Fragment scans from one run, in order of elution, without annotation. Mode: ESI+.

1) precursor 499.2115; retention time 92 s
105.0030 5
105.0361 24
106.0410 5
118.0301 12
122.0299 59
124.0298 6
129.0655 9
130.0572 5
163.9790 5
164.0398 100
165.0353 6
184.0726 5
234.0573 5
234.0789 5
250.1125 7
251.1085 16
252.1148 5
273.0788 7

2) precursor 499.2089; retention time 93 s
105.0367 20
118.0305 6
122.0281 63
122.0647 4
123.0291 8
124.0285 5
129.0638 5
146.0281 10
164.0408 100
165.0413 8
166.0455 5
251.1019 7
272.0894 5

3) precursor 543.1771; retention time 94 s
112.1120 4
116.0717 7
128.0213 4
149.0978 5
164.0287 6
174.0124 10
191.0753 5
208.0016 11
232.9980 4
235.1558 5
241.0812 5
258.1382 5
259.1409 4
272.0891 11
276.0917 4
293.9997 7
294.0762 100
295.0661 24
296.0611 8
384.1015 5
498.2446 4

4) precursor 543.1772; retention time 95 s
122.0245 5
164.0410 5
165.0264 5
208.0060 16
273.0852 7
277.1505 6
294.0762 100
295.0725 9
296.0623 12
335.1024 6
365.1028 7
374.1471 5

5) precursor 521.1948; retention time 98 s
186.0201 18
272.0918 100
273.0897 20
274.0878 6

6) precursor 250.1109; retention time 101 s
105.0046 16
105.0318 11
122.0295 100
146.0307 7
164.0378 12

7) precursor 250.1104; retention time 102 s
105.0029 11
118.0312 9
122.0290 100
146.0257 5
164.0414 16

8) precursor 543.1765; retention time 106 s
130.0773 4
147.9978 5
165.0262 4
187.1170 5
208.0063 13
249.0944 5
272.0579 5
273.0984 4
277.1108 5
294.0734 100
295.0692 15
295.1375 6
296.0582 4
296.0854 4

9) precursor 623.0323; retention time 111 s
125.9945 5
269.9355 5
274.9325 4
287.9432 5
289.9459 9
290.9261 5
311.9513 5
329.9599 5
331.9526 12
333.9505 5
349.9645 4
351.9624 11
353.9512 5
373.9659 5
393.9715 27
413.9762 16
415.9326 4
415.9701 17
455.9865 21
457.9850 7
475.9938 22
477.9874 40
478.9785 5
540.0062 100
541.0104 11
558.0184 36
559.0240 5
623.0319 95

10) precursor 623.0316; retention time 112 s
269.9331 5
287.9486 5
289.9438 6
291.9395 5
311.9475 5
329.9558 5
331.9535 15
333.9478 5
349.9599 4
351.9573 9
353.9465 7
373.9641 5
391.9785 4
393.9696 33
395.9646 4
411.9755 4
413.9761 17
415.9717 17
455.9854 24
457.9820 8
475.9930 21
477.9895 44
478.9880 6
540.0052 100
541.0110 15
558.0152 32
559.0188 4
623.0308 94

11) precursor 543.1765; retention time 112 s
165.0360 8
207.9960 15
238.0744 5
277.0339 4
293.9962 5
294.0738 100
295.0808 11
296.0661 5
296.0904 6
429.2213 4

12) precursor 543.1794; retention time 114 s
138.0708 6
146.0384 5
165.0292 5
174.0137 10
185.1026 7
208.0011 7
256.1120 4
272.0992 12
294.0051 6
294.0766 100
295.0765 13
296.0618 8
421.2036 5
512.4258 15

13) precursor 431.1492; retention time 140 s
126.0236 100
127.0290 8
132.0806 9
135.0947 7
135.1134 17
153.1307 28
162.0917 6
185.0398 18
189.0848 9
192.1026 7
201.0369 6
206.0577 8
232.1327 8
236.1006 6
241.1641 6
250.1428 19
252.0807 7
260.1329 21
261.1375 7
278.1393 92
279.1451 19
280.1405 6
288.1253 18
289.1304 6
295.0824 11
351.1389 38
354.1836 6
431.1481 6

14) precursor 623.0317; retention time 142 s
287.9466 5
289.9423 8
290.9307 4
291.9388 5
311.9452 5
329.9572 5
331.9556 12
333.9464 5
351.9608 10
373.9657 5
393.9700 24
413.9769 18
415.9707 17
455.9885 21
457.9818 5
475.9948 23
477.9869 42
478.9813 4
540.0055 100
541.0088 13
558.0161 41
623.0333 95

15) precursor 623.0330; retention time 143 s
204.9740 5
245.9384 4
269.9351 5
274.9302 4
287.9443 6
289.9436 8
290.9317 6
291.9367 5
331.9544 13
333.9456 5
351.9583 9
353.9532 6
391.9724 6
393.9713 26
395.9647 7
413.9747 19
415.9743 15
455.9848 23
457.9815 9
475.9899 22
477.9880 41
478.9827 6
496.0004 4
540.0068 100
541.0068 12
558.0148 40
559.0273 5
623.0327 97

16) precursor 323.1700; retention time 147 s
95.0864 7
124.0781 7
132.0778 40
133.0790 7
136.0906 7
138.0946 11
140.0858 9
164.1079 49
165.0970 4
165.1132 5
182.0937 30
183.0929 6
186.0877 22
192.1031 100
202.0756 5
208.0294 4
218.0822 4
273.0991 4

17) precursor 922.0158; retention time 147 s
148.0046 3
212.0988 4
301.0810 4
328.1218 3
368.1548 4
413.1752 4
417.1238 4
424.1463 3
490.9550 3
790.0018 4
922.0187 100

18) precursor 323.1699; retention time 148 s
95.0899 16
114.0636 5
132.0533 5
132.0774 46
136.0874 5
138.0981 10
140.0819 10
147.0758 4
164.0671 7
164.1085 92
165.1132 14
182.0947 46
183.0971 5
186.0902 23
187.0876 7
189.1046 4
192.1034 100
193.1077 15
197.0864 6
216.0759 4

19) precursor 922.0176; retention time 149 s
164.0745 3
253.0065 4
275.0024 4
279.0161 3
280.1179 3
300.0849 3
301.0363 3
301.0645 4
335.0779 3
340.0728 4
554.1751 3
562.1755 3
712.2194 3
922.0193 100

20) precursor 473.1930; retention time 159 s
113.0780 6
123.1244 9
126.0212 31
141.1293 13
148.0067 100
151.1154 7
169.1151 10
201.1122 7
204.0960 23
205.1311 8
242.1031 6
243.1554 11
276.1170 9
281.0948 7
288.1233 9
289.1083 46
299.1516 7
301.0648 7
301.0928 7
312.0860 24
313.0875 9
328.0839 7
330.0979 13
344.1183 6
346.1192 6
412.0796 8
414.0951 25
473.1945 21

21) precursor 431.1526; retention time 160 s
99.0763 8
126.0246 42
136.0729 9
147.1207 12
151.0753 11
152.1491 11
164.0713 100
165.0706 9
173.1031 9
206.1513 16
216.0311 10
222.1327 9
230.0306 8
234.1498 24
252.1551 24
260.1235 15
271.0715 12
272.9933 7
273.0641 8
283.1049 9
288.0972 15
288.1264 20
289.0823 37
289.1352 16
290.0593 8
290.1277 7
291.0618 22
306.1363 13

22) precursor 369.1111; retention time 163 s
104.9839 9
113.0640 12
118.0290 13
122.9633 15
132.9767 15
142.0878 11
144.0162 9
147.0594 9
147.1210 11
150.0035 25
150.9420 10
150.9887 100
152.9892 13
157.0381 9
168.0141 47
184.0880 10
184.0981 13
189.0961 9
201.0605 9
203.0233 9
210.0261 9
221.0441 14
222.0193 27
223.0291 13
239.0493 73
275.0815 9
292.0948 15
351.1021 25

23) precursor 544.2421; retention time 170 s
108.0101 6
119.0856 6
123.0807 4
126.0239 100
139.0763 9
159.1162 4
161.1335 34
162.1386 6
175.1490 18
185.1308 4
186.1052 7
192.0344 4
195.1374 5
203.1428 28
221.1525 32
222.1570 7
232.1372 4
234.0784 12
248.0956 46
264.0885 36
265.0951 7
328.1580 10
346.1615 8

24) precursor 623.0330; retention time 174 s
125.9928 5
269.9376 6
287.9458 7
289.9397 6
290.9218 5
291.9441 5
329.9544 5
331.9549 12
333.9494 5
349.9660 5
351.9622 10
352.9435 4
353.9571 5
373.9611 4
393.9689 21
395.9672 5
413.9771 17
415.9742 15
416.9589 5
455.9845 23
457.9807 6
475.9949 25
477.9903 41
540.0069 100
541.0111 12
558.0195 36
559.0209 4
623.0331 85

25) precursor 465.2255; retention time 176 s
126.0230 63
133.1054 26
134.1045 12
144.0973 15
148.0085 14
151.1127 85
152.1120 10
157.0473 10
161.1019 13
162.1049 10
179.1087 36
187.1115 11
227.1165 14
234.1453 36
238.1794 10
253.1524 10
255.1123 10
273.1250 30
276.1274 17
279.1142 10
281.1382 23
302.1433 14
340.1625 19
340.2155 100
341.2106 23
342.1364 25
408.1268 10
465.2201 69

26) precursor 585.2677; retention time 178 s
126.0255 14
126.0571 68
127.0616 5
138.0550 30
144.0676 10
161.1308 5
168.0651 21
186.0749 8
203.1477 5
204.0874 100
205.0925 10
221.1522 10
248.0963 9
264.0879 10

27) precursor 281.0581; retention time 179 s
128.0514 26
146.0620 100
147.0643 10
174.0545 11
281.0598 6

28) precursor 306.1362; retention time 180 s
95.0881 27
97.0688 6
105.0711 14
107.0886 14
108.0123 24
109.0690 6
109.1051 9
111.0825 8
117.0716 7
119.0858 17
121.0714 6
121.1027 55
123.0818 22
126.0208 100
126.0824 5
128.0190 9
135.1211 17
139.1133 21
145.1034 56
146.1093 13
163.1133 30
174.0925 7
182.1512 8
217.0662 6
229.0990 7
245.1017 6
246.0682 8
259.1083 7

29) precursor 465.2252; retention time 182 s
105.0747 8
126.0247 67
133.1028 76
143.0872 6
144.1035 18
145.1043 6
151.1143 60
152.1182 7
157.0492 6
161.0962 39
161.1344 5
162.1131 13
178.1221 6
179.1087 62
180.1077 7
197.1195 12
198.1233 6
215.1271 21
217.1310 6
276.1276 8
281.1359 20
286.1133 7
304.1219 25
339.2254 15
340.2113 100
341.2184 23
406.1602 6
465.2261 88

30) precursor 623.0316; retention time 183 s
269.9359 4
287.9466 5
289.9424 7
290.9305 4
291.9396 5
329.9579 4
331.9536 13
351.9602 9
353.9568 5
373.9634 4
393.9677 20
395.9689 6
413.9738 15
415.9733 14
455.9870 20
457.9819 6
475.9926 24
477.9862 35
478.9843 6
540.0051 100
541.0090 12
558.0153 33
559.0233 5
623.0310 91

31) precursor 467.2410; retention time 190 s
107.0889 8
126.0244 47
135.1195 26
144.1019 7
149.1382 7
153.1302 42
154.1326 8
162.1146 7
163.1131 14
165.0922 6
169.0590 7
181.1237 9
199.1387 8
217.0983 6
217.1424 42
218.1430 8
255.1512 12
260.1448 5
278.1451 8
283.1517 9
288.1279 27
289.1331 7
301.1645 13
306.1393 10
341.2435 10
342.2268 100
343.2290 14
467.2411 56

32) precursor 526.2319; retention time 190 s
113.0632 6
126.0244 24
133.1024 5
137.0958 8
139.1132 5
148.0028 9
149.1012 6
161.1343 9
164.0792 11
175.1445 6
177.1321 7
179.1136 6
179.1479 12
182.0838 6
193.1252 7
193.1578 47
203.1417 11
205.1579 12
220.0648 27
221.1566 100
222.1595 11
223.1743 16
232.0635 11
239.1621 34
240.1725 7
248.0932 12
346.1598 22
348.1770 7

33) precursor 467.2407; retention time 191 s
123.0590 12
126.0241 65
135.1167 18
144.1042 12
153.1296 37
154.1293 5
162.1080 7
169.0641 9
171.1401 6
181.1247 5
184.0779 6
198.1482 6
199.1320 13
203.1403 7
217.1438 71
218.1495 8
255.1549 19
278.1511 5
283.1550 11
288.1234 20
289.1256 7
301.1625 12
306.1324 16
341.2260 7
341.2440 9
342.2245 100
343.2286 22
467.2428 63

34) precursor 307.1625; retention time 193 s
124.0759 4
126.0271 4
126.0911 6
136.0778 83
138.0919 50
152.0694 7
164.0265 4
164.0721 100
165.0745 9

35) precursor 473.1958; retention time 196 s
95.0890 7
97.1048 8
107.0870 6
108.0165 5
111.0827 7
111.1196 10
119.0865 5
121.0807 5
121.1042 6
126.0239 68
135.1191 7
149.1323 7
164.0660 5
175.1486 8
177.1372 9
177.1646 44
185.1336 4
193.1603 6
195.1743 62
196.1732 7
203.1460 7
221.1560 9
302.1718 9
318.1742 11
320.1874 100
321.1904 24
322.1836 4
328.1472 4

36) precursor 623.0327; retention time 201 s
125.9932 4
269.9376 6
287.9456 6
289.9427 6
290.9281 5
291.9379 4
329.9574 5
331.9552 13
351.9581 11
353.9578 5
393.9695 23
395.9689 5
413.9768 14
415.9726 14
455.9881 21
457.9842 8
475.9937 25
477.9900 39
478.9874 5
540.0058 100
541.0070 14
558.0174 34
559.0239 5
623.0317 92

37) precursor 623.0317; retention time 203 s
287.9483 5
289.9444 8
291.9377 4
331.9538 10
351.9580 7
352.9469 4
353.9564 5
393.9715 23
395.9676 4
413.9789 15
415.9730 12
455.9867 20
457.9862 6
475.9930 21
477.9890 40
478.9842 5
540.0057 100
541.0108 14
558.0173 32
559.0211 5
623.0310 99

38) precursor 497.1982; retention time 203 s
121.1026 10
123.1198 11
126.0237 43
145.1035 14
147.1214 9
148.0073 71
149.0980 11
165.0906 9
175.1540 9
187.1474 9
191.1508 8
201.1660 19
208.0564 8
211.1449 11
219.1780 16
227.1408 10
229.1610 25
234.0810 16
234.1861 17
243.0868 10
247.1685 30
262.1755 100
263.1806 20
318.1722 17
354.1763 10
370.1605 34
371.1712 10
372.1777 14

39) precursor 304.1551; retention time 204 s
119.0873 5
122.0639 5
126.0248 26
173.0743 6
185.0832 6
186.1249 5
200.1051 8
201.1034 5
212.1090 16
214.0724 7
214.1196 15
215.0789 9
215.1202 10
227.0830 7
228.0898 10
229.1009 17
229.1329 53
230.1109 7
230.1373 12
240.1059 6
242.1051 7
243.1141 20
256.0968 6
256.1146 7
257.1281 100
258.1168 36
285.1227 16
286.1262 5

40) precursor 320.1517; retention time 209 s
95.0881 6
105.0716 18
119.0872 9
121.1047 9
123.0839 8
126.0247 10
131.0896 6
138.0922 10
164.0705 17
202.0874 5
202.1266 6
212.1081 8
214.1225 7
216.1038 8
228.0871 6
229.1339 35
230.1178 18
240.1007 7
241.0942 7
242.1107 5
243.1087 7
255.1106 6
257.1286 100
258.1135 86
259.1156 11
285.1235 6
286.1145 5
304.1167 28

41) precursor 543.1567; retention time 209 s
126.0242 77
126.0588 23
138.0549 24
149.1345 31
163.1464 14
170.0570 13
175.1140 13
177.1658 21
187.1488 13
204.0871 39
205.1609 20
213.1643 16
223.1619 14
225.1665 12
241.1732 12
253.1931 12
265.1963 19
269.1884 20
283.1954 15
293.1900 25
299.1956 17
311.1974 38
329.2107 100
330.1937 19
347.2167 62
427.1776 26
442.2707 21
444.2893 20

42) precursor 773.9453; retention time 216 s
337.2505 15
462.2649 100
463.2686 30
464.2665 9
480.2752 43
481.2789 13
498.2860 29
499.2900 9
516.2969 11

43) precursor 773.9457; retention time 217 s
337.2508 15
462.2651 100
463.2687 30
464.2667 9
480.2751 43
481.2797 13
498.2859 29
499.2895 9
516.2968 11

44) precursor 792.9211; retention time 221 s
337.2512 18
338.2543 5
462.2658 100
463.2689 31
464.2677 8
480.2768 33
481.2791 10
498.2878 16
499.2882 5
500.2139 11
516.2984 4
518.2240 5
554.2479 7

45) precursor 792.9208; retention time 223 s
319.2418 4
337.2517 20
338.2550 6
462.2661 100
463.2684 29
464.2657 8
480.2776 30
481.2791 9
498.2888 14
500.2122 13
518.2247 5
554.2457 8

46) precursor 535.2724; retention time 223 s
126.0235 7
208.0661 8
227.1416 7
319.2406 11
337.2516 31
338.2544 10
462.2663 100
463.2677 32
464.2650 10
480.2781 10
500.2104 20
501.2191 5
518.2250 13

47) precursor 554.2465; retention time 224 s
126.0395 1
126.0621 3
138.0562 3
168.0749 2
204.0854 7
207.1136 1
239.1813 1
300.1805 1
346.2861 1
429.2050 1
500.1879 2
500.2282 2
511.2845 1
518.1943 4
519.2020 2
536.1781 3
536.2399 11
537.2451 3
554.2469 100

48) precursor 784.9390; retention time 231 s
337.2499 17
395.2597 4
413.2695 7
462.2651 100
463.2701 31
464.2681 10
480.2755 39
481.2757 11
482.2744 5
498.2850 25
499.2936 7
502.2585 13
516.3005 6
520.2744 24
538.1694 6
538.2812 92
539.2828 29
540.2751 8

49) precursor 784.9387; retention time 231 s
319.2423 6
337.2494 15
338.2547 7
395.2588 7
413.2681 7
462.1583 5
462.2663 93
463.2684 30
464.2635 8
480.2786 43
481.2777 12
482.2795 5
484.2482 5
498.2823 24
499.2826 5
502.2603 8
516.3013 12
520.2744 19
521.2656 5
522.2617 5
538.2800 100
539.2846 29
540.2795 10

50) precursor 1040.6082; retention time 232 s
337.2531 5
462.2654 80
463.2692 26
464.2595 12
465.2707 5
480.2776 77
481.2778 26
482.2737 12
483.2820 6
498.2872 100
499.2894 33
500.2883 12
501.2859 5
516.2977 66
517.3029 23
518.2958 7
533.3250 11
538.2781 65
539.2829 21
540.2866 5
1013.6031 5
1031.5913 75
1032.5997 47
1033.5980 22
1034.5952 7
1036.5946 5

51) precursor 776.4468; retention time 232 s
337.2512 16
338.2548 4
462.2654 100
463.2686 31
464.2671 9
480.2759 41
481.2787 13
482.2770 4
498.2864 27
499.2891 9
516.2969 10

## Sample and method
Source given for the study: animalia
Mass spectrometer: maXis
Preparation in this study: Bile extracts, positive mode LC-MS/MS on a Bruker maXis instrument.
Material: bile
Method: positive mode LC-MS/MS, maXis
Data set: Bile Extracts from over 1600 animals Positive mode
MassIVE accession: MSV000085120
